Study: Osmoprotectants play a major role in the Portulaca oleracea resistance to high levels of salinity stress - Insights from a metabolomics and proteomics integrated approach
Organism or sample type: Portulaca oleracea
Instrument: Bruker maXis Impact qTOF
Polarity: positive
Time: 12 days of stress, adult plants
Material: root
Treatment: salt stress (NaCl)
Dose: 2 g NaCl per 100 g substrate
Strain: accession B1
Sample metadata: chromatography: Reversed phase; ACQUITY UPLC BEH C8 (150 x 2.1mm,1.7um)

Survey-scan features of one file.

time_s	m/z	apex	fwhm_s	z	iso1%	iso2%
874	896.762	2.3e3	13	-	-	-
877	894.755	7.2e3	13	1	79	-
877	915.684	6.1e3	12	1	59	38
878	899.710	3.3e3	10	1	53	24
883	699.606	4.8e3	39	1	57	-
886	716.583	5.4e3	31	-	-	-
888	397.384	6.3e3	38	-	-	-
890	694.651	6.1e3	34	1	53	-
890	398.387	2.7e3	29	-	-	-
892	715.580	8.7e3	38	-	-	-
895	717.584	2.2e3	38	-	-	-
895	301.141	1.8e3	7	-	-	-
918	703.580	4.3e3	13	1	57	-
918	876.714	4.1e3	12	-	-	-
918	409.383	3.8e3	12	-	-	-
918	687.605	2.7e3	13	1	71	-
921	894.689	1.7e3	12	-	-	-
923	891.685	1.2e4	12	1	61	31
923	875.711	6.3e3	12	-	-	-
924	870.755	1.9e4	12	1	62	24
926	919.705	2.0e3	12	1	31	-
926	794.724	1.9e3	27	-	-	-
926	917.700	6.0e3	12	-	-	-
927	896.771	8.3e3	12	1	64	30
927	901.726	3.0e3	11	1	62	-
928	918.704	3.8e3	13	-	-	-
933	682.650	2.6e3	12	-	-	-
937	759.685	4.9e3	12	1	54	-
937	775.659	6.4e3	12	1	54	-
938	754.729	6.7e3	13	1	57	21
946	820.740	2.2e3	30	-	-	-
961	851.711	2.3e3	12	-	-	-
961	808.740	1.9e3	38	-	-	-
962	547.400	7.8e3	871	-	-	-
962	788.583	1.9e3	11	1	41	-
964	848.762	1.8e3	12	-	-	-
964	787.580	2.7e3	12	-	-	-
964	771.605	1.7e3	12	1	66	-
966	766.651	4.7e3	11	1	63	-
967	867.685	4.4e3	13	1	62	-
